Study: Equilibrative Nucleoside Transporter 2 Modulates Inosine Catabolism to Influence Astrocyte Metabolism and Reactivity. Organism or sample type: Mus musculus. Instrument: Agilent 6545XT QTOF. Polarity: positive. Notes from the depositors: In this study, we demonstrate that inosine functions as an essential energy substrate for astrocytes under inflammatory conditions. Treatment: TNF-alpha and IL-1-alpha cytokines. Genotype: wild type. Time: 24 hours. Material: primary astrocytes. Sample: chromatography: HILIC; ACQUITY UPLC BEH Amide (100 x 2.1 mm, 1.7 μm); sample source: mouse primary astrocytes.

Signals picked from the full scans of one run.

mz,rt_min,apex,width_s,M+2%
504.318,1.33,4.9e3,2,-
746.461,1.33,4.4e3,2,-
768.474,1.33,2.7e3,2,-
518.327,1.33,2.3e3,2,-
130.159,1.33,2.3e3,4,-
488.978,1.33,2.3e3,2,-
482.305,1.33,2.2e3,3,-
503.653,1.33,2.2e3,2,-
790.487,1.33,1.7e3,3,-
460.293,1.33,1.7e3,3,-
533.003,1.33,1.7e3,3,-
253.201,1.36,2.6e3,4,-
175.053,1.38,3.9e3,4,-
226.180,1.38,1.2e4,2,-
266.172,1.38,4.5e3,3,-
174.075,1.38,3.9e3,6,-
244.190,1.39,1.7e3,3,-
122.081,1.41,1.4e3,7,-
255.181,1.43,7.5e4,4,1
155.117,1.43,2.2e3,7,-
386.083,1.44,1.7e4,5,5
181.108,1.44,8.0e3,6,-
122.071,1.46,1.7e3,5,-
81.045,1.47,5.6e3,7,-
139.097,1.47,4.1e3,8,-
346.034,1.47,1.7e3,6,-
167.093,1.48,1.0e5,6,-
86.060,1.48,1.5e3,37,-
314.991,1.49,2.7e3,7,-
118.086,1.49,2.5e3,36,-
122.080,1.51,1.6e3,9,-
284.994,1.52,1.9e3,7,-
132.012,1.53,2.5e4,7,3
86.096,1.58,1.9e3,29,-
150.055,1.59,2.0e3,12,-
125.071,1.62,7.2e3,9,-
143.081,1.63,9.8e3,10,-
108.044,1.63,1.6e3,10,-
144.927,1.65,1.8e3,32,-
119.035,1.68,2.9e4,8,-
136.063,1.69,9.6e5,9,-
109.051,1.69,4.0e3,9,-
260.185,1.69,1.7e3,12,-
94.040,1.69,1.6e3,9,-
92.024,1.71,2.5e3,9,-
99.081,1.76,3.0e3,12,-
138.066,1.78,2.5e3,28,-
116.106,1.78,5.3e3,12,-
128.953,1.78,2.4e3,32,-
150.112,1.78,1.5e3,9,-
58.065,1.79,2.3e3,13,-
268.103,1.80,1.3e4,12,-
224.128,1.80,3.3e3,36,-
141.138,1.83,3.3e3,25,-
114.067,1.83,3.4e5,10,-
215.223,1.83,3.6e4,5,-
84.081,1.83,2.1e4,26,-
158.165,1.83,1.7e4,23,-
146.165,1.83,1.4e4,26,-
203.222,1.83,1.1e4,25,-
129.138,1.83,1.0e4,25,-
89.108,1.83,6.3e3,24,-
72.081,1.83,5.0e3,27,-
127.122,1.83,3.5e3,27,-
115.123,1.83,2.2e3,23,-
227.223,1.84,2.3e4,25,-
121.040,1.84,5.3e3,11,-
112.112,1.84,3.6e3,27,-
98.096,1.84,3.4e3,27,-
159.028,1.85,5.1e3,4,-
112.051,1.86,2.9e3,9,-
226.082,1.86,1.7e3,9,-
231.080,1.88,1.5e3,4,-
137.046,1.88,3.2e5,3,-
110.034,1.88,3.5e3,3,-
239.015,1.88,1.6e3,8,-
154.042,1.89,1.5e4,2,24
119.073,1.89,1.7e3,3,-
200.047,1.90,2.9e4,2,18
105.090,2.07,2.5e3,14,-
177.043,2.08,5.3e3,15,-
88.064,2.08,3.0e3,15,-
287.044,2.08,1.9e3,15,-
52.087,2.08,1.6e3,14,-
181.037,2.08,1.5e3,13,-
179.040,2.09,5.5e3,14,-
283.049,2.09,1.8e3,15,-
141.067,2.09,1.5e3,14,-
285.046,2.10,3.1e3,13,-
338.049,2.10,2.4e3,16,-
232.043,2.11,1.7e3,16,-
340.047,2.11,1.7e3,16,-
181.999,2.12,1.7e3,5,-
137.045,2.13,1.3e4,10,-
233.004,2.13,1.8e3,3,-
136.062,2.14,2.4e3,11,-
149.024,2.14,1.7e3,8,-
112.051,2.14,1.5e3,6,-
144.065,2.18,2.1e3,5,-
160.042,2.19,3.0e3,5,-
155.081,2.19,1.7e3,4,-
217.064,2.20,1.2e5,4,2
100.021,2.20,2.1e4,5,4
186.022,2.20,2.0e4,4,3
114.037,2.20,1.1e4,5,4
146.027,2.20,1.0e4,5,5
99.055,2.20,6.9e3,5,-
185.038,2.20,3.8e3,5,-
199.053,2.20,2.7e3,4,-
187.089,2.20,1.8e3,8,-
98.060,2.20,1.6e3,7,-
140.016,2.20,1.6e3,5,-
315.111,2.20,1.4e3,5,-
203.049,2.21,5.9e4,5,3
201.087,2.21,2.0e4,5,-
230.131,2.21,1.1e4,7,4
185.074,2.21,7.0e3,7,-
172.006,2.21,6.7e3,5,-
58.995,2.21,2.4e3,6,-
56.049,2.21,1.6e3,5,-
223.068,2.21,1.5e3,5,-
216.116,2.21,1.5e3,8,-
105.000,2.21,1.4e3,6,-
273.174,2.22,7.8e4,6,2
225.030,2.22,4.7e3,4,-
120.081,2.22,2.7e4,6,-
166.086,2.22,2.8e3,7,-
103.054,2.22,2.3e3,6,-
187.071,2.25,6.2e3,6,-
356.034,2.25,4.7e3,4,7
334.052,2.26,6.2e4,4,4
147.988,2.26,2.5e3,5,-
232.154,2.26,2.4e3,10,-
152.057,2.27,3.1e4,9,-
188.070,2.27,6.7e3,6,-
135.030,2.27,2.9e3,9,-
110.035,2.27,1.6e3,9,-
159.091,2.27,3.1e3,7,-
271.085,2.28,4.7e3,4,-
182.055,2.28,4.4e3,4,-
110.071,2.28,2.3e3,8,-
357.133,2.32,3.2e3,10,10
174.038,2.34,2.4e3,9,-
282.051,2.35,2.1e3,5,-
83.060,2.35,1.6e3,44,-
260.069,2.36,9.0e3,4,-
185.038,2.36,2.0e3,4,-
303.184,2.36,1.6e3,8,-
262.085,2.37,3.4e4,4,3
284.067,2.37,3.4e4,4,2
244.075,2.37,2.7e4,4,-
214.017,2.37,2.1e4,4,3
130.050,2.37,1.4e4,4,-
231.043,2.37,1.2e4,4,3
227.048,2.37,8.2e3,4,-
116.016,2.37,6.5e3,4,-
147.077,2.37,3.9e3,4,-
133.043,2.37,3.2e3,4,-
379.115,2.37,2.4e3,9,-
84.974,2.37,1.6e3,4,-
245.059,2.37,1.1e4,4,-
84.045,2.37,7.9e3,4,-
300.040,2.37,2.9e3,4,-
117.065,2.37,2.8e3,5,-
103.086,2.37,1.5e3,16,-
99.081,2.38,2.1e3,41,-
116.106,2.39,3.1e3,43,-
223.020,2.39,1.8e3,3,-
242.099,2.40,1.7e3,5,-
128.016,2.40,1.6e3,4,-
220.118,2.41,4.0e3,4,11
187.108,2.41,2.2e3,3,-
127.086,2.41,1.7e3,4,-
139.097,2.42,3.1e3,8,-
98.975,2.42,1.8e3,27,-
112.051,2.43,7.7e3,11,-
500.137,2.43,4.1e3,3,9
81.045,2.43,2.1e3,8,-
128.953,2.44,1.5e3,8,-
189.033,2.45,4.9e3,3,-
150.077,2.45,1.9e3,6,-
335.106,2.46,3.7e3,3,-
282.119,2.46,2.5e3,6,-
187.071,2.48,5.8e3,4,-
129.138,2.49,1.3e4,16,-
122.081,2.50,4.1e3,13,-
86.096,2.51,5.2e4,8,-
157.004,2.51,1.5e4,3,24
132.102,2.51,5.9e3,9,-
181.005,2.51,3.5e3,5,-
134.060,2.51,2.9e3,4,-
216.042,2.52,1.1e5,3,21
170.037,2.52,9.7e4,3,24
199.016,2.52,2.9e4,3,21
342.123,2.52,9.1e3,2,-
135.068,2.52,6.2e3,5,-
153.010,2.52,3.5e3,3,-
115.123,2.52,2.7e3,21,-
260.006,2.52,2.7e3,6,-
129.010,2.52,2.0e3,5,-
